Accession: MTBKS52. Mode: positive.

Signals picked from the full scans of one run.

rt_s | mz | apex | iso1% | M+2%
3 | 116.964 | 4.1e0 | - | -
4 | 142.964 | 1.6e1 | - | -
4 | 100.507 | 7.1e0 | - | -
5 | 259.886 | 6.1e0 | - | -
5 | 124.958 | 3.4e0 | - | -
6 | 114.972 | 1.3e1 | - | -
6 | 129.953 | 4.1e0 | - | -
7 | 163.939 | 6.1e0 | - | -
7 | 131.933 | 3.6e0 | - | -
8 | 107.954 | 7.1e0 | - | -
8 | 114.073 | 6.1e0 | - | -
8 | 149.033 | 4.1e0 | - | -
8 | 187.964 | 4.1e0 | - | -
8 | 171.999 | 4.1e0 | - | -
9 | 140.958 | 6.2e0 | - | -
10 | 125.968 | 3.0e0 | - | -
11 | 112.961 | 1.5e1 | - | -
11 | 159.972 | 1.1e1 | - | -
11 | 186.962 | 4.0e1 | - | -
12 | 135.942 | 1.1e1 | - | -
12 | 140.995 | 8.6e0 | - | -
12 | 149.954 | 8.1e0 | - | -
13 | 258.885 | 1.3e1 | - | -
13 | 408.790 | 6.1e0 | - | -
13 | 149.044 | 4.1e0 | - | -
14 | 114.965 | 9.1e0 | - | -
14 | 139.965 | 1.5e1 | - | -
14 | 142.962 | 1.2e1 | - | -
16 | 143.960 | 3.1e1 | - | -
16 | 118.945 | 9.7e0 | - | -
17 | 114.971 | 1.2e1 | - | -
17 | 156.969 | 1.0e1 | - | -
18 | 145.931 | 2.6e1 | - | -
18 | 102.012 | 5.1e0 | - | -
18 | 105.966 | 4.1e0 | - | -
20 | 241.880 | 1.5e1 | - | -
20 | 135.945 | 1.4e1 | - | -
20 | 453.786 | 5.1e0 | - | -
20 | 142.993 | 4.1e0 | - | -
21 | 184.997 | 9.1e0 | - | -
21 | 107.950 | 8.1e0 | - | -
22 | 139.966 | 1.4e1 | - | -
22 | 154.998 | 4.3e0 | - | -
22 | 142.960 | 1.2e1 | - | -
23 | 149.959 | 9.1e0 | - | -
24 | 117.940 | 1.8e1 | - | -
24 | 114.968 | 1.1e1 | - | -
24 | 159.961 | 1.1e1 | - | -
24 | 161.071 | 4.1e0 | - | -
25 | 100.512 | 7.1e0 | - | -
25 | 130.007 | 6.1e0 | - | -
26 | 182.969 | 1.3e1 | - | -
26 | 106.996 | 4.1e0 | - | -
27 | 241.887 | 2.0e1 | - | -
27 | 114.074 | 4.1e0 | - | -
27 | 102.005 | 3.0e0 | - | -
28 | 195.932 | 5.1e0 | - | -
29 | 158.005 | 1.0e1 | - | -
29 | 140.969 | 7.2e0 | - | -
29 | 111.026 | 7.1e0 | - | -
29 | 281.048 | 5.5e0 | - | -
29 | 137.981 | 3.0e0 | - | -
29 | 241.882 | 1.8e1 | - | -
29 | 135.947 | 1.2e1 | - | -
30 | 100.509 | 6.1e0 | - | -
30 | 129.948 | 5.1e0 | - | -
30 | 131.973 | 5.1e0 | - | -
30 | 223.061 | 4.8e0 | - | -
31 | 149.956 | 1.0e1 | - | -
31 | 111.980 | 4.1e0 | - | -
31 | 259.871 | 4.1e0 | - | -
31 | 116.956 | 3.0e0 | - | -
32 | 145.935 | 3.7e1 | - | -
32 | 145.956 | 1.5e1 | - | -
32 | 107.952 | 9.7e0 | - | -
32 | 154.968 | 8.9e0 | - | -
33 | 163.948 | 1.3e1 | - | -
33 | 146.942 | 7.1e0 | - | -
33 | 114.974 | 8.1e0 | - | -
33 | 140.998 | 7.1e0 | - | -
33 | 146.937 | 4.7e0 | - | -
34 | 101.963 | 8.1e0 | - | -
35 | 137.963 | 7.1e0 | - | -
35 | 130.010 | 6.4e0 | - | -
36 | 151.955 | 5.1e0 | - | -
36 | 100.929 | 3.0e0 | - | -
37 | 118.944 | 1.6e1 | - | -
37 | 142.961 | 1.1e1 | - | -
38 | 115.964 | 6.1e0 | - | -
39 | 111.968 | 4.1e0 | - | -
39 | 124.955 | 4.1e0 | - | -
39 | 186.958 | 3.4e1 | - | -
40 | 131.975 | 3.0e0 | - | -
42 | 133.001 | 3.0e1 | - | -
42 | 156.014 | 2.7e1 | - | -
43 | 556.858 | 3.6e1 | - | -
43 | 265.933 | 3.3e1 | - | -
43 | 242.005 | 3.2e1 | - | -
43 | 123.045 | 3.2e1 | - | -
43 | 611.885 | 3.1e1 | - | -
43 | 369.873 | 1.3e1 | - | -
43 | 443.878 | 4.2e1 | - | -
43 | 152.040 | 2.9e1 | - | -
43 | 149.955 | 2.3e1 | - | -
43 | 203.966 | 2.1e1 | - | -
43 | 243.994 | 1.0e1 | - | -
44 | 263.934 | 3.1e1 | - | -
44 | 145.944 | 2.2e1 | - | -
44 | 117.948 | 2.1e1 | - | -
44 | 656.829 | 1.0e1 | - | -
44 | 130.020 | 3.0e1 | - | -
44 | 115.989 | 1.8e1 | - | -
50 | 305.136 | 4.0e1 | - | -
50 | 336.944 | 2.5e1 | - | -
51 | 120.067 | 3.8e1 | - | -
52 | 203.054 | 3.9e1 | - | -
53 | 118.088 | 3.0e1 | - | -
53 | 176.888 | 2.4e1 | - | -
53 | 312.815 | 1.1e1 | - | -
54 | 116.038 | 2.0e1 | - | -
54 | 543.123 | 3.6e1 | - | -
55 | 111.043 | 2.5e1 | - | -
56 | 115.039 | 4.1e1 | - | -
56 | 631.142 | 2.4e1 | - | -
56 | 441.091 | 4.1e1 | - | -
57 | 696.732 | 3.2e1 | - | -
57 | 775.138 | 4.1e1 | - | -
58 | 843.161 | 2.5e1 | - | -
58 | 102.055 | 1.9e1 | - | -
58 | 433.019 | 3.3e1 | - | -
58 | 457.014 | 3.2e1 | - | -
58 | 613.157 | 1.8e1 | - | -
59 | 652.915 | 1.2e1 | - | -
59 | 174.890 | 1.5e1 | - | -
60 | 531.068 | 3.1e1 | - | -
60 | 157.018 | 2.2e1 | - | -
61 | 277.972 | 3.6e1 | - | -
61 | 899.043 | 1.1e1 | - | -
62 | 739.177 | 2.8e1 | - | -
62 | 368.008 | 2.4e1 | - | -
62 | 115.044 | 1.7e1 | - | -
63 | 435.029 | 1.5e1 | - | -
63 | 369.902 | 9.1e0 | - | -
63 | 603.060 | 1.3e1 | - | -
63 | 307.076 | 1.2e1 | - | -
63 | 334.978 | 9.7e0 | - | -
64 | 414.041 | 5.4e0 | - | -
64 | 486.061 | 1.1e1 | - | -
65 | 157.010 | 2.6e1 | - | -
65 | 280.942 | 1.7e1 | - | -
65 | 145.053 | 9.1e0 | - | -
66 | 141.962 | 2.0e1 | - | -
66 | 128.954 | 1.6e1 | - | -
66 | 359.916 | 8.4e0 | - | -
66 | 157.015 | 2.2e1 | - | -
66 | 125.025 | 1.4e1 | - | -
67 | 143.037 | 2.3e1 | - | -
67 | 326.969 | 7.1e0 | - | -
67 | 392.975 | 2.2e1 | - | -
67 | 399.952 | 4.1e0 | - | -
68 | 280.947 | 1.7e1 | - | -
68 | 138.055 | 1.3e1 | - | -
68 | 113.965 | 2.0e1 | - | -
68 | 113.022 | 9.8e0 | - | -
68 | 291.043 | 7.0e0 | - | -
69 | 334.964 | 1.6e1 | - | -
69 | 369.009 | 1.2e1 | - | -
69 | 172.984 | 9.1e0 | - | -
69 | 365.005 | 7.5e0 | - | -
70 | 516.990 | 1.0e1 | - | -
70 | 130.971 | 1.1e1 | - | -
70 | 105.115 | 7.1e0 | - | -
70 | 102.050 | 5.1e0 | - | -
70 | 106.051 | 5.1e0 | - | -
71 | 325.045 | 3.2e1 | - | -
71 | 347.971 | 8.1e0 | - | -
72 | 128.951 | 2.3e1 | - | -
72 | 438.008 | 6.5e0 | - | -
73 | 141.963 | 3.7e1 | - | -
73 | 135.948 | 4.1e0 | - | -
74 | 383.086 | 2.1e1 | - | -
74 | 133.056 | 1.3e1 | - | -
74 | 152.061 | 9.1e0 | - | -
74 | 257.557 | 5.1e0 | - | -
75 | 104.110 | 3.7e1 | - | -
75 | 396.036 | 2.3e1 | - | -
76 | 152.057 | 3.5e1 | - | -
76 | 130.967 | 2.0e1 | - | -
76 | 157.012 | 1.6e1 | - | -
76 | 189.957 | 4.1e0 | - | -
77 | 143.964 | 1.8e1 | - | -
77 | 101.025 | 1.8e1 | - | -
77 | 143.033 | 1.7e1 | - | -
77 | 169.991 | 1.6e1 | - | -
77 | 127.040 | 1.2e1 | - | -
77 | 145.964 | 1.1e1 | - | -
78 | 286.967 | 8.1e0 | - | -
79 | 112.052 | 2.6e1 | - | -
79 | 136.063 | 2.1e1 | - | -
79 | 365.096 | 1.7e1 | - | -
